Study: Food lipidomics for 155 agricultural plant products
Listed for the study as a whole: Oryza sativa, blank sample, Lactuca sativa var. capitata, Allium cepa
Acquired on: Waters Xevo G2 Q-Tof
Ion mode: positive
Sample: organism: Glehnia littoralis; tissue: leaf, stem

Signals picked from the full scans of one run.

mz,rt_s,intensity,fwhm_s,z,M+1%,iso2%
115.039,16,4.7e2,8,-,-,-
175.148,16,4.5e2,12,-,-,-
263.089,18,1.4e3,9,-,-,-
163.039,18,1.3e3,11,-,-,-
229.085,18,1.2e3,11,-,-,-
135.116,18,1.2e3,8,-,-,-
590.195,18,9.8e2,10,-,-,-
305.065,18,9.7e2,10,-,-,-
177.054,18,7.5e2,12,-,-,-
223.061,18,3.9e2,13,-,-,-
205.064,18,2.8e2,7,-,-,-
301.036,20,1.6e3,11,-,-,-
231.030,20,1.2e3,10,-,-,-
171.147,20,8.5e2,21,-,-,-
278.108,20,7.3e2,9,-,-,-
261.114,24,8.1e2,10,-,-,-
195.097,24,5.2e2,15,-,-,-
131.051,24,2.6e2,8,-,-,-
181.123,25,6.4e2,10,-,-,-
419.070,27,4.0e2,10,-,-,-
144.980,28,8.5e2,7,-,-,-
337.147,29,7.8e2,7,-,-,-
149.025,29,4.6e2,12,-,-,-
129.101,29,4.3e2,15,-,-,-
147.936,29,3.8e2,10,-,-,-
293.080,32,1.8e3,10,-,-,-
317.155,32,9.3e2,8,-,-,-
504.160,32,5.0e2,13,-,-,-
199.222,32,4.7e2,7,-,-,-
216.036,32,3.2e2,13,-,-,-
141.960,32,2.7e2,14,-,-,-
323.062,34,8.2e2,7,-,-,-
203.263,34,3.3e2,7,-,-,-
588.228,35,1.5e3,7,-,-,-
330.172,35,1.2e3,12,-,-,-
319.120,37,1.9e3,14,-,-,-
375.140,39,7.3e2,16,-,-,-
371.145,39,6.6e2,7,-,-,-
217.050,41,6.7e2,9,-,-,-
397.161,41,3.4e2,8,-,-,-
405.060,42,5.9e2,14,-,-,-
274.276,42,5.6e2,8,-,-,-
487.129,43,5.0e2,4,-,-,-
149.935,43,3.7e2,16,-,-,-
267.182,44,9.1e2,5,-,-,-
188.960,45,6.1e2,5,-,-,-
397.152,45,4.3e2,2,-,-,-
201.165,45,3.0e2,6,-,-,-
170.127,45,6.5e2,5,-,-,-
139.049,45,3.6e2,4,-,-,-
213.153,45,3.5e2,3,-,-,-
574.216,45,2.7e2,1,-,-,-
149.931,46,1.1e3,3,-,-,-
247.062,46,3.9e2,5,-,-,-
397.168,46,3.9e2,5,-,-,-
303.051,46,3.1e2,3,-,-,-
144.983,46,5.3e2,8,-,-,-
269.210,46,3.3e2,2,-,-,-
269.199,46,9.8e2,6,-,-,-
147.932,46,8.6e2,5,-,-,-
190.960,46,6.8e2,3,-,-,-
330.146,46,5.0e2,1,-,-,-
230.247,46,4.4e2,3,-,-,-
234.051,46,3.1e2,2,-,-,-
331.145,46,2.8e2,1,-,-,-
243.171,47,1.7e3,2,-,-,-
173.093,47,2.6e2,1,-,-,-
243.173,47,1.8e3,9,-,-,-
155.975,47,5.6e2,16,-,-,-
169.101,47,5.2e2,7,-,-,-
487.151,47,3.6e2,3,-,-,-
215.019,47,3.4e2,2,-,-,-
167.071,47,3.1e2,4,-,-,-
171.151,47,7.6e2,4,-,-,-
350.235,47,3.8e2,2,-,-,-
193.088,47,3.1e2,2,-,-,-
227.064,48,1.2e3,7,-,-,-
197.002,48,6.8e2,17,-,-,-
382.162,48,3.6e2,2,-,-,-
268.194,48,9.6e2,5,-,-,-
272.098,48,8.0e2,3,-,-,-
272.086,48,3.5e2,2,-,-,-
211.101,48,5.3e2,2,-,-,-
204.041,48,3.0e2,2,-,-,-
288.290,49,1.2e3,3,-,-,-
381.229,49,6.2e2,2,-,-,-
242.163,49,5.9e2,2,-,-,-
301.103,49,5.2e2,1,-,-,-
381.171,49,7.8e2,2,-,-,-
301.178,49,2.1e3,4,-,-,-
381.219,49,5.7e2,4,-,-,-
244.180,49,5.4e2,8,-,-,-
124.085,49,2.5e2,2,-,-,-
268.190,50,7.2e2,5,-,-,-
203.178,50,3.4e2,1,-,-,-
259.166,50,3.2e2,3,-,-,-
244.168,50,4.7e2,2,-,-,-
487.126,50,2.7e2,2,-,-,-
149.024,50,3.5e2,4,-,-,-
169.138,50,3.4e2,2,-,-,-
182.989,50,3.2e2,7,-,-,-
155.975,51,5.0e2,1,-,-,-
303.227,51,4.2e2,2,-,-,-
403.201,51,3.0e2,1,-,-,-
259.097,51,5.8e2,4,-,-,-
217.046,51,4.7e2,4,-,-,-
293.217,51,2.8e2,3,-,-,-
350.224,51,5.1e2,4,-,-,-
113.097,51,3.3e2,4,-,-,-
288.287,51,9.2e2,4,-,-,-
204.038,51,4.5e2,2,-,-,-
173.093,51,3.7e2,1,-,-,-
188.958,52,8.6e2,8,-,-,-
230.248,52,5.0e2,4,-,-,-
364.221,52,2.8e2,1,-,-,-
302.183,52,5.9e2,6,-,-,-
159.083,52,2.8e2,4,-,-,-
303.234,52,4.0e2,2,-,-,-
363.209,52,3.4e2,2,-,-,-
242.163,53,6.0e2,3,-,-,-
293.209,53,4.6e2,5,-,-,-
170.129,53,7.6e2,2,-,-,-
199.167,53,3.9e2,1,-,-,-
304.292,53,2.9e2,2,-,-,-
227.164,53,1.6e3,7,-,-,-
289.291,53,4.9e2,3,-,-,-
146.977,53,4.0e2,2,-,-,-
259.095,53,3.0e2,3,-,-,-
351.143,54,2.8e2,2,-,-,-
217.051,54,3.9e2,4,-,-,-
228.165,54,3.6e2,2,-,-,-
113.094,54,3.6e2,3,-,-,-
137.132,54,3.1e2,4,-,-,-
405.059,54,6.5e2,5,-,-,-
559.200,54,6.2e2,2,-,-,-
193.087,54,4.0e2,1,-,-,-
111.092,54,3.4e2,4,-,-,-
146.983,54,2.8e2,1,-,-,-
203.038,54,8.5e2,2,-,-,-
257.156,54,3.4e2,1,-,-,-
313.140,55,3.7e2,3,-,-,-
203.029,55,9.4e2,2,-,-,-
245.154,55,8.3e2,2,-,-,-
144.983,55,5.8e2,2,-,-,-
351.161,55,5.0e2,2,-,-,-
242.159,55,4.0e2,3,-,-,-
131.105,55,2.6e2,2,-,-,-
363.216,55,4.9e2,3,-,-,-
301.182,56,1.2e3,2,-,-,-
303.231,56,7.9e2,1,-,-,-
350.236,56,4.8e2,2,-,-,-
228.170,56,3.6e2,2,-,-,-
230.244,56,3.5e2,3,-,-,-
211.097,56,2.8e2,4,-,-,-
288.287,56,4.8e2,2,-,-,-
171.150,56,6.8e2,2,-,-,-
473.124,56,4.0e2,2,-,-,-
213.092,56,3.2e2,2,-,-,-
421.195,56,2.8e2,3,-,-,-
217.046,57,5.0e2,2,-,-,-
275.139,57,2.7e2,2,-,-,-
271.099,57,8.0e2,2,-,-,-
181.124,57,6.4e2,5,-,-,-
147.932,57,9.4e2,2,-,-,-
559.214,57,9.2e2,5,-,-,-
351.158,57,6.2e2,3,-,-,-
257.153,57,4.4e2,2,-,-,-
167.070,57,2.6e2,2,-,-,-
259.094,58,3.7e2,2,-,-,-
303.221,58,1.1e3,2,-,-,-
241.162,58,6.8e2,2,-,-,-
197.004,58,3.5e2,2,-,-,-
221.116,58,8.9e2,3,-,-,-
190.956,58,8.9e2,5,-,-,-
219.177,58,3.0e2,4,-,-,-
199.170,59,3.9e2,3,-,-,-
182.983,59,3.3e2,2,-,-,-
558.210,59,2.2e3,9,-,-,-
405.069,59,2.9e2,3,-,-,-
203.109,59,3.3e2,2,-,-,-
129.106,60,2.5e2,1,-,-,-
285.208,60,3.0e2,1,-,-,-
197.000,60,5.5e2,2,-,-,-
243.170,60,3.0e2,4,-,-,-
169.131,60,2.9e2,3,-,-,-
599.230,61,2.8e2,6,-,-,-
171.149,61,1.1e3,5,-,-,-
221.109,61,3.5e2,2,-,-,-
219.172,61,3.5e2,4,-,-,-
407.230,61,3.0e2,2,-,-,-
421.195,61,3.0e2,2,-,-,-
303.228,62,4.5e2,2,-,-,-
269.080,62,4.3e2,2,-,-,-
294.208,62,9.0e2,4,1,19,-
114.089,62,5.1e2,2,-,-,-
221.117,62,8.0e2,4,-,-,-
303.230,62,5.5e2,4,-,-,-
271.100,63,5.1e2,3,-,-,-
169.135,63,3.6e2,2,-,-,-
225.159,63,3.2e2,1,-,-,-
599.396,63,7.5e2,2,-,-,-
217.047,63,3.7e2,2,-,-,-
285.228,63,2.9e2,2,-,-,-
197.003,64,6.8e2,6,-,-,-
203.104,64,2.7e2,3,-,-,-
171.146,64,6.8e2,3,-,-,-
188.958,64,7.1e2,8,-,-,-
129.102,64,3.0e2,6,-,-,-
353.131,65,3.3e2,4,-,-,-
147.932,65,1.2e3,6,-,-,-
146.980,65,3.2e2,3,-,-,-
297.191,66,9.4e2,1,-,-,-
259.163,66,1.0e3,1,-,-,-
600.405,66,4.3e2,4,-,-,-
170.128,66,5.9e2,6,-,-,-
353.138,66,3.9e2,2,-,-,-
181.121,67,2.6e2,3,-,-,-
241.162,67,3.3e2,2,-,-,-
111.087,67,4.5e2,3,-,-,-
259.170,67,9.5e2,4,-,-,-
190.958,67,9.2e2,9,-,-,-
193.084,67,6.9e2,2,-,-,-
276.141,67,4.8e2,2,-,-,-
133.100,67,3.3e2,4,-,-,-
285.185,67,2.6e2,2,-,-,-
599.404,68,1.3e3,2,-,-,-
155.973,68,4.7e2,1,-,-,-
144.983,68,5.9e2,2,-,-,-
297.196,68,1.8e3,4,1,16,-
219.064,68,1.8e3,6,1,12,-
271.093,68,5.7e2,3,-,-,-
474.123,68,2.7e2,2,-,-,-
287.239,69,6.1e2,6,-,-,-
193.087,69,5.8e2,6,-,-,-
383.240,69,5.3e2,3,-,-,-
169.103,69,3.6e2,3,-,-,-
161.060,69,3.4e2,4,-,-,-
183.116,69,3.3e2,9,-,-,-
226.167,70,6.1e2,4,-,-,-
599.421,70,5.8e2,3,-,-,-
421.186,70,2.8e2,7,-,-,-
141.073,70,6.3e2,5,-,-,-
421.204,70,5.8e2,6,-,-,-
241.156,70,5.2e2,5,-,-,-
243.173,71,1.9e3,7,-,-,-
155.085,71,9.3e2,6,-,-,-
170.131,71,5.6e2,3,-,-,-
316.318,71,4.2e2,2,-,-,-
227.175,71,3.6e2,4,-,-,-
197.137,71,3.1e2,4,-,-,-
454.087,71,3.0e2,3,-,-,-
271.096,72,4.8e2,6,-,-,-
423.220,72,3.4e2,4,-,-,-
474.132,72,3.2e2,4,-,-,-
129.070,72,2.7e2,8,-,-,-
473.120,72,1.0e3,7,-,-,-
558.211,72,6.6e2,3,1,39,-
117.068,72,2.6e2,2,-,-,-
371.148,73,1.1e3,7,1,24,-
297.193,73,1.0e3,3,-,-,-
170.126,73,5.4e2,3,-,-,-
227.182,73,3.3e2,4,-,-,-
219.031,73,1.5e3,4,-,-,-
353.138,73,1.0e3,6,-,-,-
453.302,73,3.9e2,3,-,-,-
391.271,73,3.0e2,4,-,-,-
235.167,73,2.8e2,3,-,-,-
285.217,74,9.7e2,8,-,-,-
271.242,74,6.3e2,7,-,-,-
217.046,74,5.9e2,5,-,-,-
599.402,74,5.4e2,8,-,-,-
244.178,74,5.3e2,3,-,-,-
247.062,74,3.5e2,3,-,-,-
303.232,74,6.3e2,8,-,-,-
288.094,74,4.2e2,7,-,-,-
217.057,74,3.1e2,3,-,-,-
171.148,75,1.0e3,17,-,-,-
217.123,75,2.9e2,7,-,-,-
397.162,76,6.5e2,8,-,-,-
193.086,76,6.4e2,7,-,-,-
215.179,76,3.2e2,3,-,-,-
219.029,76,1.3e3,3,1,16,-
193.082,76,6.3e2,7,-,-,-
409.257,76,5.0e2,6,-,-,-
287.245,76,4.5e2,3,-,-,-
316.318,76,3.8e2,2,-,-,-
335.121,76,3.0e2,4,-,-,-
188.959,77,7.2e2,13,-,-,-
209.082,77,4.9e2,7,-,-,-
167.036,77,3.8e2,8,-,-,-
205.086,78,1.3e3,6,-,-,-
281.165,79,7.0e2,7,-,-,-
357.195,79,5.1e2,7,-,-,-
301.140,79,3.1e2,6,-,-,-
219.171,79,2.9e2,8,-,-,-
149.929,80,1.1e3,11,-,-,-
135.118,80,4.3e2,9,-,-,-
161.063,80,3.2e2,10,-,-,-
383.261,80,3.1e2,7,-,-,-
201.160,80,2.9e2,9,-,-,-
229.049,81,1.7e3,7,-,-,-
398.232,81,1.0e3,8,-,-,-
599.417,81,7.1e2,11,-,-,-
271.101,81,5.3e2,11,-,-,-
269.227,81,3.4e2,7,-,-,-
257.083,81,3.4e2,6,-,-,-
370.195,82,8.6e2,7,1,22,-
287.232,82,8.5e2,4,-,-,-
456.238,82,4.4e2,7,-,-,-
419.204,82,3.1e2,3,-,-,-
155.977,82,3.0e2,8,-,-,-
183.114,84,5.6e2,2,-,-,-
325.179,84,6.3e2,2,1,22,-
334.236,84,6.2e2,2,-,-,-
369.174,84,5.4e2,4,-,-,-
341.152,84,3.1e2,3,-,-,-
391.285,84,2.8e2,7,-,-,-
155.087,84,9.9e2,6,-,-,-
226.169,84,8.9e2,4,-,-,-
233.044,84,8.0e2,5,-,-,-
287.240,84,6.3e2,5,-,-,-
401.185,84,5.3e2,2,-,-,-
135.115,84,3.3e2,6,-,-,-
319.219,85,3.7e2,2,-,-,-
599.403,85,7.9e2,2,-,-,-
334.241,85,5.5e2,4,-,-,-
371.144,85,6.0e2,4,-,-,-
439.211,85,4.2e2,6,-,-,-
182.984,85,3.4e2,4,-,-,-
335.245,85,3.0e2,5,-,-,-
600.424,85,7.4e2,2,-,-,-
489.116,85,5.0e2,3,-,-,-
271.099,85,4.0e2,5,-,-,-
348.255,85,2.6e2,2,-,-,-
169.103,86,1.3e3,4,-,-,-
141.068,86,5.7e2,2,-,-,-
557.176,86,5.0e2,6,-,-,-
436.222,86,5.0e2,6,-,-,-
244.183,86,4.5e2,2,-,-,-
233.049,86,4.2e2,4,-,-,-
321.230,86,3.9e2,3,-,-,-
149.932,86,8.4e2,13,-,-,-
183.117,86,5.9e2,4,-,-,-
419.196,86,3.4e2,3,-,-,-
486.244,86,3.2e2,1,-,-,-
169.124,86,2.8e2,7,-,-,-
435.215,86,1.0e3,4,-,-,-
244.172,86,6.2e2,3,-,-,-
159.079,86,4.6e2,5,-,-,-
159.115,86,4.5e2,2,-,-,-
199.168,86,3.8e2,4,-,-,-
170.129,87,7.8e2,12,-,-,-
414.221,87,5.7e2,4,-,-,-
161.061,87,5.3e2,5,-,-,-
190.950,87,4.5e2,4,-,-,-
129.104,87,3.9e2,2,-,-,-
197.001,87,3.4e2,3,-,-,-
153.130,87,2.8e2,6,-,-,-
600.390,87,2.6e2,4,-,-,-
145.098,87,3.4e2,2,-,-,-
207.162,87,3.2e2,4,-,-,-
137.129,88,5.7e2,4,-,-,-
177.054,88,3.6e2,4,-,-,-
247.062,89,1.9e3,4,-,-,-
443.255,89,2.9e2,5,-,-,-
470.251,89,2.7e2,4,-,-,-
279.234,89,2.6e2,4,-,-,-
318.301,89,1.8e3,6,1,22,-
410.275,89,8.0e2,6,-,-,-
365.220,89,4.8e2,4,-,-,-
203.035,89,3.9e2,9,-,-,-
269.226,90,4.0e2,6,-,-,-
428.244,90,3.9e2,5,-,-,-
111.091,90,3.5e2,3,-,-,-
291.120,90,4.2e2,3,-,-,-
405.160,90,3.9e2,5,-,-,-
221.153,91,3.2e2,6,-,-,-
415.224,91,3.1e2,4,-,-,-
385.195,91,5.8e2,4,-,-,-
171.152,91,5.1e2,10,-,-,-
442.257,91,4.6e2,6,-,-,-
285.222,91,3.9e2,3,-,-,-
415.231,91,2.8e2,4,-,-,-
406.212,92,7.2e2,5,-,-,-
158.150,92,5.7e2,3,-,-,-
171.148,93,8.6e2,16,-,-,-
369.165,93,8.1e2,2,-,-,-
301.214,93,4.6e2,11,-,-,-
196.998,93,4.1e2,2,-,-,-
217.052,93,8.2e2,10,-,-,-
233.042,93,6.9e2,5,-,-,-
207.158,93,3.3e2,8,-,-,-
155.976,93,2.6e2,4,-,-,-
161.061,94,2.8e2,2,-,-,-
435.203,94,6.0e2,2,-,-,-
147.932,94,1.0e3,6,-,-,-
149.934,94,9.2e2,2,-,-,-
353.269,94,5.6e2,3,-,-,-
144.984,94,4.0e2,8,-,-,-
601.430,94,3.2e2,2,-,-,-
